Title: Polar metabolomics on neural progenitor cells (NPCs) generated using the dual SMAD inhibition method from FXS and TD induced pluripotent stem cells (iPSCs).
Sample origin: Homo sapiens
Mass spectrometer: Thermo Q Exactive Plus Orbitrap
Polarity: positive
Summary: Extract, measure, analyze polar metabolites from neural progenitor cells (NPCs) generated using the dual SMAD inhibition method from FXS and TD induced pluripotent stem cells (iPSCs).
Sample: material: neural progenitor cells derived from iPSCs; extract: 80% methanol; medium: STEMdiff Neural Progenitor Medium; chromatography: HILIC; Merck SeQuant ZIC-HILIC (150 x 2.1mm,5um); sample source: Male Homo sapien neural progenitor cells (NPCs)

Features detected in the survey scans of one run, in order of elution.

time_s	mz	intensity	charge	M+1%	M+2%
366	294.181	5.0e4	-	-	-
366	367.143	5.0e4	-	-	-
366	365.207	4.7e4	-	-	-
366	409.183	4.3e4	-	-	-
366	115.095	3.4e4	-	-	-
367	157.061	4.3e5	-	-	-
367	185.128	4.7e4	-	-	-
367	327.166	4.3e4	-	-	-
369	205.118	5.4e4	-	-	-
369	135.080	4.9e4	-	-	-
369	515.252	4.8e4	-	-	-
369	150.027	4.3e4	-	-	-
370	115.123	5.5e5	-	-	-
370	284.197	1.5e5	-	-	-
370	216.030	1.2e5	-	-	-
370	279.101	1.2e5	-	-	-
370	267.059	9.1e4	-	-	-
370	122.007	9.0e4	-	-	-
370	101.116	7.5e4	-	-	-
370	416.373	7.4e4	-	-	-
370	254.102	7.3e4	-	-	-
370	169.097	5.6e4	-	-	-
370	389.034	5.0e4	-	-	-
370	78.956	3.6e4	-	-	-
371	92.037	6.0e5	1	7	-
371	187.108	4.7e5	-	-	-
371	113.071	2.2e5	-	-	-
371	144.927	1.5e5	-	-	-
371	544.457	7.5e4	-	-	-
371	448.290	7.2e4	-	-	-
371	212.103	6.1e4	-	-	-
371	197.129	4.9e4	-	-	-
371	382.877	4.8e4	-	-	-
371	184.073	4.5e4	-	-	-
371	133.076	4.4e4	-	-	-
371	278.903	3.5e4	-	-	-
373	174.039	1.0e5	-	-	-
373	302.123	8.6e4	-	-	-
373	120.972	6.0e4	-	-	-
373	135.067	4.8e4	-	-	-
373	153.066	3.7e4	-	-	-
374	128.954	5.2e5	-	-	-
374	76.040	9.6e4	-	-	-
374	150.077	9.5e4	-	-	-
374	313.176	6.1e4	-	-	-
374	186.944	5.6e4	-	-	-
374	142.098	3.7e4	-	-	-
376	141.051	1.3e5	-	-	-
376	227.114	9.0e4	-	-	-
377	166.065	7.6e4	-	-	-
377	217.068	6.8e4	-	-	-
377	308.091	5.9e4	-	-	-
377	106.087	4.2e4	-	-	-
377	304.899	3.9e4	-	-	-
379	204.087	4.3e5	-	-	-
379	146.027	1.3e5	-	-	-
379	101.060	7.2e4	-	-	-
379	198.124	6.3e4	-	-	-
380	144.982	4.3e5	-	-	-
380	407.269	2.6e5	-	-	-
380	339.264	1.7e5	-	-	-
380	174.998	6.9e4	-	-	-
380	135.092	6.7e4	-	-	-
380	238.074	6.4e4	-	-	-
380	267.173	6.3e4	-	-	-
380	534.961	6.2e4	-	-	-
380	200.201	6.1e4	-	-	-
380	190.050	5.9e4	-	-	-
380	188.111	5.7e4	-	-	-
380	158.045	5.0e4	-	-	-
380	232.076	4.8e4	-	-	-
380	232.169	4.0e4	-	-	-
380	399.236	3.7e4	-	-	-
380	368.425	3.4e4	-	-	-
381	98.072	5.5e5	-	-	-
381	166.072	4.5e5	-	-	-
381	130.086	4.0e5	-	-	-
381	75.056	1.1e5	-	-	-
381	234.185	8.7e4	-	-	-
381	123.092	7.4e4	-	-	-
381	143.154	7.2e4	-	-	-
381	378.154	6.9e4	-	-	-
381	147.169	5.1e4	-	-	-
381	427.222	4.4e4	-	-	-
381	289.206	4.2e4	-	-	-
383	244.079	5.9e5	1	9	-
383	122.081	3.5e5	-	-	-
383	129.102	3.0e5	-	-	-
383	356.185	2.3e5	-	-	-
383	202.043	2.1e5	-	-	-
383	221.075	1.5e5	-	-	-
383	89.071	1.4e5	-	-	-
383	257.074	1.3e5	-	-	-
383	167.093	8.9e4	-	-	-
383	166.098	8.8e4	-	-	-
383	120.066	8.4e4	-	-	-
383	126.103	6.7e4	-	-	-
383	165.077	6.4e4	-	-	-
383	151.087	6.4e4	-	-	-
383	121.032	6.1e4	-	-	-
383	268.212	5.7e4	-	-	-
383	383.217	4.8e4	-	-	-
383	142.159	4.7e4	-	-	-
383	191.093	4.5e4	-	-	-
383	161.082	4.5e4	-	-	-
383	99.067	4.4e4	-	-	-
383	190.144	4.4e4	-	-	-
384	217.118	2.8e5	-	-	-
384	190.107	2.8e5	-	-	-
384	222.108	2.1e5	-	-	-
384	156.077	1.7e5	-	-	-
384	298.161	1.5e5	-	-	-
384	175.071	1.4e5	-	-	-
384	193.095	1.3e5	-	-	-
384	155.010	1.1e5	-	-	-
384	240.142	8.0e4	-	-	-
384	147.076	6.8e4	-	-	-
384	479.290	6.7e4	-	-	-
384	209.069	6.5e4	-	-	-
384	515.413	4.9e4	-	-	-
384	174.149	3.6e4	-	-	-
386	162.050	5.7e5	-	-	-
386	288.203	3.1e5	-	-	-
386	196.064	1.4e5	-	-	-
386	198.974	1.4e5	-	-	-
386	301.111	1.2e5	-	-	-
386	374.213	1.1e5	-	-	-
386	208.100	1.1e5	-	-	-
386	142.948	1.0e5	-	-	-
386	148.097	1.0e5	-	-	-
386	364.171	1.0e5	-	-	-
386	143.118	9.4e4	-	-	-
386	134.071	7.7e4	-	-	-
386	223.119	7.6e4	-	-	-
386	114.111	7.4e4	-	-	-
386	260.053	6.7e4	-	-	-
386	73.078	6.6e4	-	-	-
386	153.102	6.6e4	-	-	-
386	154.134	6.4e4	-	-	-
386	314.138	6.4e4	-	-	-
386	215.094	6.3e4	-	-	-
386	761.587	5.9e4	-	-	-
386	167.082	5.6e4	-	-	-
386	336.120	5.2e4	-	-	-
386	188.054	4.9e4	-	-	-
387	319.114	2.7e5	-	-	-
387	257.124	1.7e5	-	-	-
387	220.133	1.6e5	-	-	-
387	320.143	1.6e5	-	-	-
387	403.232	1.2e5	-	-	-
387	214.099	9.4e4	-	-	-
387	220.041	8.4e4	-	-	-
387	128.082	8.0e4	-	-	-
387	263.135	7.7e4	-	-	-
387	173.165	6.6e4	-	-	-
387	96.056	6.5e4	-	-	-
387	126.092	6.2e4	-	-	-
387	188.093	6.0e4	-	-	-
387	101.035	5.7e4	-	-	-
387	186.008	5.5e4	-	-	-
387	113.060	5.0e4	-	-	-
387	156.102	4.6e4	-	-	-
389	139.018	1.7e5	-	-	-
389	310.176	1.4e5	-	-	-
389	94.066	5.7e4	-	-	-
389	194.154	5.1e4	-	-	-
389	166.046	4.8e4	-	-	-
390	322.055	5.3e5	-	-	-
390	195.088	2.0e5	-	-	-
390	95.086	7.5e4	-	-	-
390	194.103	6.7e4	-	-	-
390	223.173	5.5e4	-	-	-
390	165.068	5.4e4	-	-	-
390	285.094	4.8e4	-	-	-
391	125.038	1.3e5	-	-	-
391	391.284	1.3e5	-	-	-
391	145.134	8.8e4	-	-	-
391	108.056	8.5e4	-	-	-
391	83.086	7.5e4	-	-	-
391	139.098	7.2e4	-	-	-
391	341.095	6.4e4	-	-	-
391	234.134	5.5e4	-	-	-
391	198.112	5.5e4	-	-	-
393	378.133	2.3e5	-	-	-
393	200.027	1.1e5	-	-	-
393	82.014	8.1e4	-	-	-
394	143.082	1.4e5	-	-	-
394	206.067	1.3e5	-	-	-
396	126.066	2.4e5	-	-	-
396	152.082	2.0e5	-	-	-
396	89.080	1.6e5	-	-	-
396	97.040	1.5e5	-	-	-
397	116.375	2.3e5	-	-	-
397	121.076	1.6e5	-	-	-
397	148.076	1.4e5	-	-	-
397	84.056	1.1e5	-	-	-
398	297.079	4.0e5	-	-	-
398	390.148	3.8e5	-	-	-
398	179.064	3.1e5	-	-	-
398	384.144	2.2e5	-	-	-
398	250.201	1.5e5	-	-	-
398	87.056	9.8e4	-	-	-
400	116.682	5.6e5	-	-	-
400	98.060	4.1e5	-	-	-
400	195.123	3.9e5	-	-	-
400	101.071	3.2e5	-	-	-
400	294.130	2.5e5	-	-	-
400	163.098	2.4e5	-	-	-
400	220.093	2.3e5	-	-	-
400	136.087	2.1e5	-	-	-
400	270.315	1.9e5	-	-	-
400	211.105	1.9e5	-	-	-
400	171.145	1.3e5	-	-	-
401	138.053	4.8e5	-	-	-
401	337.179	2.5e5	-	-	-
401	85.077	2.2e5	-	-	-
401	279.093	1.1e5	-	-	-
401	71.073	9.9e4	-	-	-
401	231.134	9.9e4	-	-	-
401	79.042	9.2e4	-	-	-
403	241.154	4.7e5	-	-	-
403	101.108	4.4e5	-	-	-
403	458.169	2.3e5	-	-	-
403	129.139	2.3e5	-	-	-
403	157.080	1.7e5	-	-	-
404	327.158	5.4e5	-	-	-
404	116.046	3.4e5	-	-	-
404	145.097	2.1e5	-	-	-
404	192.138	2.0e5	-	-	-
404	80.050	2.0e5	-	-	-
404	170.092	1.7e5	-	-	-
404	434.177	1.6e5	-	-	-
404	363.090	1.6e5	-	-	-
404	124.041	1.5e5	-	-	-
404	99.092	1.4e5	-	-	-
406	91.055	5.1e5	-	-	-
406	116.089	3.7e5	-	-	-
406	116.109	3.1e5	-	-	-
406	147.113	2.9e5	-	-	-
406	178.107	1.6e5	-	-	-
406	206.102	1.5e5	-	-	-
407	104.107	4.8e5	-	-	-
407	215.154	2.9e5	-	-	-
407	149.082	1.4e5	-	-	-
407	139.087	1.1e5	-	-	-
407	344.134	9.4e4	-	-	-
408	118.065	2.6e5	-	-	-
408	121.065	1.5e5	-	-	-
408	175.098	1.0e5	-	-	-
408	457.190	8.6e4	-	-	-
408	429.100	7.7e4	-	-	-
408	301.151	5.5e4	-	-	-
410	98.072	5.8e5	-	-	-
410	95.050	2.6e5	-	-	-
410	153.139	1.2e5	-	-	-
410	168.069	1.0e5	-	-	-
410	285.069	9.6e4	-	-	-
410	286.103	8.4e4	-	-	-
411	127.050	8.4e4	-	-	-
411	408.272	7.4e4	-	-	-
411	129.055	5.2e4	-	-	-
413	137.082	2.2e5	-	-	-
413	248.027	1.2e5	-	-	-
413	209.139	1.2e5	-	-	-
413	137.071	9.4e4	-	-	-
413	532.440	9.0e4	-	-	-
413	416.373	8.7e4	-	-	-
413	153.077	7.1e4	-	-	-
413	155.107	6.3e4	-	-	-
413	247.129	5.2e4	-	-	-
413	142.061	5.0e4	-	-	-
414	224.059	1.1e5	-	-	-
414	516.426	8.1e4	-	-	-
414	252.144	6.5e4	-	-	-
414	663.453	6.0e4	-	-	-
414	284.035	6.0e4	-	-	-
415	229.155	2.9e5	-	-	-
415	255.101	1.8e5	-	-	-
415	97.992	1.4e5	-	-	-
415	134.081	1.3e5	-	-	-
415	269.099	1.2e5	-	-	-
415	218.113	6.9e4	-	-	-
415	178.098	5.7e4	-	-	-
417	277.083	1.4e5	-	-	-
417	260.197	9.4e4	-	-	-
417	230.114	9.1e4	-	-	-
417	136.112	7.3e4	-	-	-
417	141.102	6.3e4	-	-	-
417	149.074	5.7e4	-	-	-
418	139.018	2.5e5	-	-	-
418	162.104	2.4e5	-	-	-
418	119.090	8.1e4	-	-	-
418	76.076	7.8e4	-	-	-
418	120.972	7.6e4	-	-	-
418	187.108	6.9e4	-	-	-
418	105.045	6.9e4	-	-	-
418	182.092	5.9e4	-	-	-
418	99.067	5.3e4	-	-	-
418	436.342	4.2e4	-	-	-
420	164.067	5.7e5	1	11	20
420	233.063	3.1e5	-	-	-
420	124.041	1.3e5	-	-	-
420	172.120	1.3e5	-	-	-
420	175.119	9.4e4	-	-	-
420	417.209	6.2e4	-	-	-
420	186.944	5.7e4	-	-	-
420	186.112	5.0e4	-	-	-
420	198.112	4.7e4	-	-	-
420	165.091	4.1e4	-	-	-
421	350.101	3.5e5	-	-	-
421	343.234	2.1e5	-	-	-
421	372.083	1.5e5	-	-	-
421	162.099	1.3e5	-	-	-
421	146.110	1.2e5	-	-	-
421	284.135	1.2e5	-	-	-
421	162.127	1.1e5	-	-	-
421	142.123	1.0e5	-	-	-
421	134.071	9.6e4	-	-	-
421	259.190	7.8e4	-	-	-
421	366.133	7.6e4	-	-	-
421	161.082	5.2e4	-	-	-
421	488.395	5.1e4	-	-	-
421	144.077	4.8e4	-	-	-
421	168.123	3.9e4	-	-	-
423	89.108	5.1e5	-	-	-
423	336.068	1.1e5	-	-	-
423	164.082	9.2e4	-	-	-
423	220.925	8.6e4	-	-	-
423	210.017	8.3e4	-	-	-
423	158.165	8.1e4	-	-	-
423	126.092	7.3e4	-	-	-
423	161.114	6.9e4	-	-	-
423	128.144	5.4e4	-	-	-
423	357.213	5.0e4	-	-	-
423	708.512	4.5e4	-	-	-
424	149.027	4.5e5	-	-	-
424	163.109	2.1e5	-	-	-
424	144.928	2.0e5	-	-	-
424	141.051	1.6e5	-	-	-
424	125.038	1.6e5	-	-	-
424	371.113	1.6e5	-	-	-
424	280.162	8.9e4	-	-	-
424	176.143	8.8e4	-	-	-
424	85.029	8.8e4	-	-	-
424	82.014	8.2e4	-	-	-
424	448.290	8.2e4	-	-	-
424	102.067	7.5e4	-	-	-
424	103.039	7.2e4	-	-	-
424	160.133	6.7e4	-	-	-
424	180.138	6.5e4	-	-	-
424	89.060	6.4e4	-	-	-
424	360.180	4.4e4	-	-	-
425	339.264	2.2e5	-	-	-
425	165.051	2.0e5	-	-	-
425	193.095	1.3e5	-	-	-
425	179.093	1.2e5	-	-	-
425	244.098	8.3e4	-	-	-
425	198.983	7.3e4	-	-	-
425	400.244	6.7e4	-	-	-
425	167.082	6.2e4	-	-	-
425	158.118	5.0e4	-	-	-
425	150.027	4.9e4	-	-	-
425	243.032	4.8e4	-	-	-
425	142.098	4.7e4	-	-	-
425	230.122	4.7e4	-	-	-
427	152.082	1.6e5	-	-	-
427	166.098	9.4e4	-	-	-
427	406.985	9.3e4	-	-	-
427	94.046	8.3e4	-	-	-
427	262.091	7.8e4	-	-	-
427	222.097	7.8e4	-	-	-
427	289.085	6.7e4	-	-	-
427	396.916	6.4e4	-	-	-
427	166.046	6.2e4	-	-	-
427	365.105	6.1e4	-	-	-
427	244.067	5.7e4	-	-	-
427	281.030	5.7e4	-	-	-
427	222.149	5.4e4	-	-	-
427	275.191	4.8e4	-	-	-
427	197.129	4.7e4	-	-	-
428	407.269	2.7e5	-	-	-
428	243.109	1.7e5	-	-	-
428	356.094	1.0e5	-	-	-
428	177.051	6.4e4	-	-	-
428	165.068	5.7e4	-	-	-
428	237.196	5.6e4	-	-	-
428	218.027	5.6e4	-	-	-
428	230.175	4.8e4	-	-	-
428	150.066	4.8e4	-	-	-
428	142.061	4.8e4	-	-	-
428	115.051	4.5e4	-	-	-
428	122.060	4.2e4	-	-	-
428	226.180	4.0e4	-	-	-
430	198.089	2.2e5	-	-	-
430	314.084	2.0e5	-	-	-
430	274.092	2.0e5	-	-	-
430	362.101	1.7e5	-	-	-
430	384.084	1.2e5	-	-	-
430	177.001	8.2e4	-	-	-
430	164.093	8.0e4	-	-	-
